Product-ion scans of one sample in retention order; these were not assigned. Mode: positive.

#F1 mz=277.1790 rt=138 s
70.0695:20 71.0657:10 72.0820:7 82.0638:8 84.0431:15 85.0464:6 95.0578:6 98.0575:7 100.0747:7 110.0538:6 115.0913:5 128.0804:6 129.0637:6 130.0502:28 137.0696:12 147.0749:23 151.1204:22 155.1573:6 167.1624:7 169.1331:41 170.1338:6 181.1302:15 182.1349:5 183.1496:100 184.1446:6 185.0972:6 197.1313:13 211.1466:51 212.1419:8 227.1060:21 228.1244:5 243.8565:7 244.1278:12 245.1297:6 246.1310:9 264.1966:6

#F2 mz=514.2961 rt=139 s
70.0669:6 127.0930:4 141.0734:3 155.0814:27 159.0772:17 169.1348:20 187.0707:20 197.1273:32 200.1588:3 203.1092:3 236.1256:4 243.1363:20 244.1357:11 254.1522:9 256.1324:7 261.1407:16 266.1131:4 284.1213:100 285.1327:18 300.1502:10 302.1357:4 304.2326:3 318.1667:11 319.1676:5 352.1413:5 365.1892:3 369.2151:4 383.1914:8 397.2015:17 401.1913:7 413.9633:5 415.2193:62 416.2186:9 424.3632:3 425.2090:3 447.1120:5

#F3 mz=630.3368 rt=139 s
116.0711:8 129.1016:24 141.1011:9 147.0773:8 155.0859:7 210.1267:10 217.1318:9 235.1277:7 243.2398:8 244.1293:100 245.1315:16 246.1310:12 251.1056:7 256.1503:7 282.1584:8 293.1079:11 296.0616:7 302.1240:9 304.1659:8 314.1846:7 326.1588:7 354.6695:7 360.1883:6 369.1850:12 371.1817:6 381.1647:7 382.1535:7 391.1849:18 416.2098:14 419.1882:15 423.1823:10 456.2796:7 484.2468:9 504.2325:9 613.3168:6 630.3279:10

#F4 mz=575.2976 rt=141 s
85.0876:6 106.0526:5 110.0740:6 115.0869:8 116.0712:6 120.0815:26 159.0880:7 167.1131:8 185.0886:5 195.1065:9 216.0993:13 217.1346:59 218.1389:11 226.1210:31 227.1172:5 233.1286:6 234.1058:14 245.1265:50 246.1280:10 262.1113:5 313.1463:7 314.1311:9 315.1458:7 323.1664:10 331.1619:60 332.1651:6 341.1800:8 343.1783:5 344.1736:6 359.2093:6 428.2136:100 429.2142:29 430.2193:5 442.2201:5 494.9445:6 575.3022:10

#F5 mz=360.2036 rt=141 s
70.0658:18 86.0958:13 104.0537:27 116.0712:5 122.0937:7 127.0875:6 137.1065:4 146.0695:5 169.1295:5 180.1107:5 181.0945:4 183.0765:3 183.1521:11 184.1533:5 202.1114:5 203.1094:6 208.0716:6 212.0808:5 217.1302:7 226.0499:4 226.1170:4 229.1535:100 230.1551:27 231.1476:4 234.1125:9 244.1354:6 247.1121:7 259.0761:4 263.1339:9 264.1394:5 266.1927:4 285.1858:6 313.1801:4 331.1738:4

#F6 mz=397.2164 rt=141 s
70.0673:24 110.0716:18 119.0704:17 120.0809:10 137.0692:11 141.0619:8 143.1227:8 144.1425:13 147.0803:9 155.1177:8 156.0969:10 168.0702:8 181.1043:7 189.1076:8 200.0598:12 211.1255:10 213.1402:6 217.1226:7 228.1341:12 229.1544:100 230.1409:11 231.0797:8 233.1125:10 240.1682:7 244.1752:8 249.0951:8 254.1550:10 264.1791:6 266.1264:14 276.1632:7 280.0641:15 293.1409:6 309.0655:8 310.1309:8 321.1597:8 347.1717:8

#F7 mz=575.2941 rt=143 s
98.0641:7 110.0675:14 115.0904:7 119.0915:7 120.0821:26 126.0570:19 129.1654:8 150.0481:7 155.0784:7 173.0899:7 186.1397:8 195.1178:10 198.1203:11 216.0996:24 217.1326:100 218.1424:12 226.1204:39 227.1182:10 230.1087:11 234.1097:15 235.1116:12 245.1302:98 246.1324:25 314.1302:19 323.1840:12 331.1573:85 332.1682:31 340.2129:8 341.1927:12 345.2157:7 422.1614:7 428.2178:97 429.2181:25 430.2055:8 470.2434:8 575.2888:14

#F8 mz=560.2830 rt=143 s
120.0793:5 121.0820:2 141.1044:10 148.0639:3 169.0977:31 170.0936:3 217.1336:11 218.1385:3 227.1057:3 245.1145:100 246.1184:10 247.1227:4 298.1658:3 301.7040:2 316.1634:14 317.1713:3 330.0851:2 360.1957:3 392.1824:6 393.1831:3 489.2294:2

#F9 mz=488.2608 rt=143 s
86.0960:6 120.0824:58 121.0960:4 136.0789:5 143.1116:6 147.0780:17 148.0639:6 158.0850:4 166.0851:4 167.0805:5 169.1381:6 182.0494:5 183.1477:13 184.1019:13 195.1149:12 217.1333:58 218.1413:8 233.1271:7 234.1325:10 244.1308:100 245.1274:69 246.1161:6 255.1115:7 257.1210:5 261.1166:6 263.1345:7 279.2333:6 300.2003:5 303.1227:5 320.1332:7 324.1673:6 335.9004:7 341.1846:59 342.1879:29 457.2645:7 468.2467:5

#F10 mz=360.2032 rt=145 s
70.0676:9 71.0686:2 98.0958:3 104.0513:5 106.0464:2 109.0803:2 116.0667:2 132.0939:2 136.0716:2 152.0772:3 156.0870:3 172.0687:2 173.1069:2 181.0961:16 183.1502:4 184.1329:2 188.0667:3 211.1451:3 213.0851:2 229.1579:100 230.1508:14 236.1853:2 239.1429:2 263.1293:3 312.1942:6

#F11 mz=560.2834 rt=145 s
120.0817:8 141.1034:22 142.1059:3 169.0978:47 170.0981:3 217.1336:8 245.1169:100 246.1212:12 247.1113:3 298.1540:5 299.1497:3 316.1663:11 361.1977:2 392.1804:7 413.2234:3

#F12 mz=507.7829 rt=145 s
70.0644:11 110.0732:15 133.0626:11 153.0692:14 154.1039:12 191.0870:24 192.1088:16 195.1152:15 207.0989:11 217.1194:100 218.1200:21 226.1334:11 235.1138:16 237.1195:13 246.1228:37 253.0698:10 266.1213:43 267.1303:14 314.1702:36 318.1568:12 319.6707:10 328.1892:36 345.1905:13 346.1473:26 350.1601:10 363.1895:30 376.3091:11 391.1976:15 392.1782:14 414.2114:11 434.7211:11 473.2257:16 474.2182:12 476.2605:15 491.2365:14 492.2307:11

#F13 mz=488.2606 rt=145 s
98.0642:6 116.0716:6 118.0853:7 120.0813:61 121.0853:9 133.0626:8 147.0752:27 148.0874:10 151.0572:7 159.0885:6 170.0929:6 183.1495:19 187.1413:9 190.1439:7 196.1225:6 204.1287:6 208.0631:5 211.1471:15 213.0991:8 215.1743:10 217.1349:86 242.0494:7 244.1296:68 245.1287:24 246.1320:5 247.1200:6 261.0868:6 262.1278:8 278.1803:6 279.1414:8 284.1222:13 308.1484:6 339.6610:6 341.1826:100 342.1854:13 388.2345:8

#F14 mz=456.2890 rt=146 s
84.0447:8 86.0961:10 98.0579:8 112.0760:8 129.0977:8 132.1012:8 144.0511:9 169.1350:17 187.0628:8 197.1236:22 198.1175:32 211.1376:16 215.1286:8 226.1168:100 227.1156:18 242.0593:9 242.1497:52 243.1387:39 244.1308:41 247.0456:12 260.1652:20 261.1638:16 263.1395:9 280.1397:10 297.1605:11 308.1636:10 325.1940:9 340.1901:33 344.1512:10 357.2130:55 358.2151:9 359.2227:14 369.2456:8 400.1929:8 417.2263:8 450.2865:8

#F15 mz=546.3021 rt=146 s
70.0729:7 71.0579:10 101.0722:10 137.0697:13 143.1250:21 147.0808:11 157.0452:8 159.0885:11 171.1086:25 185.0893:9 203.0647:11 217.1139:8 218.1200:8 220.1107:10 233.1288:100 234.1285:19 245.1232:18 261.1231:85 262.1226:8 263.1304:8 268.1731:8 279.1305:20 301.1511:9 306.1348:10 314.1746:17 326.1832:9 330.6880:12 332.1360:9 336.1812:8 337.1870:10 357.2081:17 376.1883:24 402.1588:12 441.7526:9 473.2394:8 502.5900:12

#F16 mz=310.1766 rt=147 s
70.0670:40 71.0685:7 84.0807:18 85.0819:6 90.0613:7 92.0560:6 100.0750:6 103.0551:7 104.0551:42 105.0510:6 120.0831:17 121.0889:6 125.0696:6 130.0860:9 131.0920:9 147.1124:46 160.1108:7 161.0154:7 176.1133:5 178.1235:8 178.9752:6 181.0948:17 184.0153:6 197.1679:5 199.1417:8 201.1111:7 203.1188:9 217.1334:63 218.1423:25 226.1521:26 227.1495:11 244.1675:100 245.1326:16 258.1644:5 260.0624:5 300.1707:27

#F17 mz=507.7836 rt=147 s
70.0621:12 84.0445:20 110.0675:31 126.0552:11 166.0652:17 174.1009:19 181.0981:15 209.1029:18 217.1170:100 218.1290:18 223.1180:14 227.1225:12 236.1262:11 245.0999:16 246.1216:29 249.0944:14 255.1623:11 266.1336:41 300.1648:18 314.1709:45 321.1945:12 327.1674:15 328.1722:18 328.6948:13 329.1861:12 337.1982:12 345.1619:14 346.1517:17 351.1979:13 362.1756:14 363.1773:16 364.1753:13 385.7137:12 391.1906:25 473.2349:12 474.2027:36

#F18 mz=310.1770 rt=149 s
70.0672:30 84.0829:13 96.0983:6 98.0638:3 103.0548:8 104.0520:21 113.0695:5 120.0829:29 121.0816:8 124.0875:4 129.1039:13 130.0869:23 138.0333:4 147.1114:51 148.1255:6 153.1000:4 154.0794:5 156.0715:5 160.0539:4 162.0923:4 181.0269:5 181.0869:4 190.1078:8 201.0976:11 203.1210:8 209.1318:7 217.1336:57 218.1312:7 226.1517:26 227.1276:5 244.1670:100 245.1571:14 255.1208:3 265.0186:3 272.1316:4 300.1745:17

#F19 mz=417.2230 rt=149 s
70.0644:23 72.0711:6 82.0695:4 84.0852:6 116.0642:7 120.0818:7 127.0863:59 128.0952:7 132.0786:5 143.1187:4 147.0492:6 155.0823:100 156.0875:7 162.1004:5 166.0599:6 190.0551:8 207.1530:5 210.1820:7 217.1338:6 226.1550:7 229.1554:4 233.0940:7 244.1361:6 245.1619:4 252.0961:7 256.0073:4 263.1439:14 272.0896:6 284.1316:10 285.1639:4 292.9441:4 298.1047:5 302.1459:4 358.1707:5 393.2090:5

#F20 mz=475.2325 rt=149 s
70.0672:3 102.0544:4 159.0556:8 161.0553:3 164.1028:3 171.0761:24 172.0808:2 174.0550:3 181.0440:3 183.1480:4 196.0948:3 219.0802:21 220.0689:4 221.0846:4 226.1550:2 229.1559:100 230.1608:6 231.1666:2 241.0874:2 244.1716:3 247.0776:5 255.1616:2 268.1300:3 279.1365:2 297.1590:2 303.0884:3 348.7287:3 360.2001:2 368.1668:3 376.9629:2 409.2433:2 432.3833:2 457.1675:3 463.2245:2

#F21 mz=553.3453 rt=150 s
70.0694:6 152.0843:5 157.0924:5 167.0799:7 181.1384:4 183.1492:23 184.1117:8 195.0801:6 199.1051:5 210.1635:4 211.1440:13 212.1047:36 213.1107:10 229.1540:100 230.1523:10 231.0988:4 239.1398:9 243.0607:5 244.1558:5 296.0942:4 307.1709:8 308.1661:6 309.1464:10 310.6694:4 325.1780:16 326.1900:8 328.1183:4 343.1921:17 344.1850:4 364.2273:4 385.1619:4 407.1700:4 409.1143:4 423.2296:9 440.2514:14 550.1432:4

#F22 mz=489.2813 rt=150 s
70.0672:13 86.0898:8 98.0629:7 116.0743:14 120.0779:7 134.1080:7 136.0733:69 153.0684:7 153.1394:7 159.0958:8 171.0551:8 183.1495:53 183.2288:9 184.1481:11 194.1273:8 195.1053:8 211.1447:100 212.1455:7 216.0998:7 229.1168:8 233.1266:81 233.2159:7 234.1237:11 244.1251:9 245.1295:18 246.1009:7 261.1206:73 262.1304:12 263.1391:23 279.1312:45 280.1384:10 294.1781:7 305.1514:8 376.1790:22 392.2221:12 411.2313:7

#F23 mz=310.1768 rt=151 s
70.0685:26 71.0737:5 84.0804:14 93.0675:5 99.0923:5 103.0549:5 104.0568:16 105.0507:5 106.0560:3 112.0418:5 120.0809:55 121.0887:4 125.0729:5 129.1061:10 130.0874:16 131.0990:3 147.1146:32 148.1101:4 153.1053:5 163.1002:4 181.0988:8 184.0841:3 201.1118:5 215.1267:4 217.1331:45 218.1394:21 226.1572:20 227.1355:9 228.2399:4 244.1671:100 245.1638:10 246.1611:5 263.0779:4 264.0754:4 300.1687:13 301.1820:12

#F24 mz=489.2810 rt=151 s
70.0665:19 86.1033:7 98.0584:7 110.0739:5 114.0544:9 116.0750:15 120.0808:4 136.0763:56 137.0747:5 166.0929:5 169.1294:6 181.0980:6 183.1496:89 184.1489:5 198.0813:5 211.1428:93 212.1431:7 227.1147:5 229.1472:4 233.1293:100 234.1287:9 240.9490:5 244.1289:5 245.1256:17 261.1250:87 262.1221:14 263.1391:25 279.1324:40 280.1439:7 294.1565:5 319.1751:5 329.2279:5 374.2097:17 376.1772:13 377.1859:5 380.2993:5

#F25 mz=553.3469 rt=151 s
70.0673:4 98.0575:3 167.0814:14 183.1460:8 184.1155:4 195.0768:6 211.1445:27 212.1046:27 213.0998:4 229.1557:100 230.1584:6 239.1392:8 245.1262:3 248.1292:2 267.1354:6 307.1730:4 308.1653:9 309.1476:18 310.1497:3 325.1866:15 326.1729:12 343.1989:9 344.1920:2 377.2169:3 423.2264:3 440.2488:20 441.2474:8 536.3042:2

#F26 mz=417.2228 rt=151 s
70.0683:15 106.0460:7 113.0560:7 116.0671:7 120.0840:15 121.0887:8 127.0875:62 128.0881:7 155.0821:100 156.0796:13 166.0600:5 182.0747:7 217.1319:6 233.0993:6 234.0929:5 244.1751:4 245.1296:7 254.0329:4 256.1397:6 257.1203:6 263.1441:9 264.1376:5 272.1634:7 274.1543:4 284.1425:8 293.0098:6 300.1001:5 302.1462:5 303.1592:6 307.0182:6 313.0897:5 330.1537:4 370.1878:5 413.4189:7

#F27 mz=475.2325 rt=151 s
70.0673:6 110.1007:4 122.0584:4 126.0549:5 131.1209:6 152.0766:3 153.0685:5 154.0538:4 158.1087:4 159.0557:10 171.0763:23 172.0763:4 183.1427:4 212.0343:4 219.0803:26 229.0688:3 229.1537:100 230.0731:3 230.1582:9 247.0862:6 263.1441:5 283.0799:3 283.8848:5 311.1530:4 340.2120:3 363.1944:6 370.1878:3 378.3876:3 381.1326:5 394.6895:3 409.1147:4

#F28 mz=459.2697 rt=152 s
70.0653:26 96.0422:9 98.0598:15 147.1112:7 154.1349:7 157.1039:12 167.0914:6 169.1329:48 170.1338:9 171.1746:8 195.1117:12 197.1277:30 199.1142:6 201.1158:6 205.1034:8 225.1308:6 228.9994:5 229.1541:41 230.1527:15 246.1211:8 247.0619:6 248.1249:7 249.1299:7 251.1359:7 253.1195:8 255.1414:8 263.1400:97 264.1405:32 295.1302:5 308.1360:7 353.6979:6 360.1876:100 361.1972:18 362.2090:10 364.2276:6 456.2417:6

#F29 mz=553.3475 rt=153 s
70.0665:8 86.0964:6 115.0862:2 167.0821:8 183.1489:8 184.1102:12 195.0753:7 210.1607:2 211.1436:16 212.1050:34 213.1046:6 229.1557:100 230.1559:10 239.1396:6 264.1338:5 267.1340:9 280.1627:2 292.1347:4 297.1909:4 307.1729:6 308.1638:7 309.1478:21 310.1454:4 325.1884:19 326.1817:8 327.1733:2 343.2007:13 344.1933:4 405.2101:2 423.2217:3 440.2482:20 441.2536:3 553.3402:4

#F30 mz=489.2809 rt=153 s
70.0665:21 72.0821:7 115.0915:7 116.0714:43 119.0566:8 120.0741:8 127.0876:8 132.0936:7 136.0778:35 170.0593:6 173.1149:6 183.1485:47 201.1233:20 211.1475:66 212.1532:20 217.1261:8 227.1055:7 229.1618:17 233.1294:97 234.1309:8 235.1086:8 236.1163:9 244.1457:10 245.1204:30 247.1108:7 261.1238:100 262.1248:16 263.1374:25 279.1334:28 297.0939:6 305.1343:7 339.1671:8 359.1856:7 374.2039:23 376.1799:26 411.1678:7

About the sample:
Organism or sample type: Pseudomonas aeruginosa
Acquired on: microTOF LC
Extract: ethyl acetate/methanol
Genotype: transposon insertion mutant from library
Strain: PA14
Data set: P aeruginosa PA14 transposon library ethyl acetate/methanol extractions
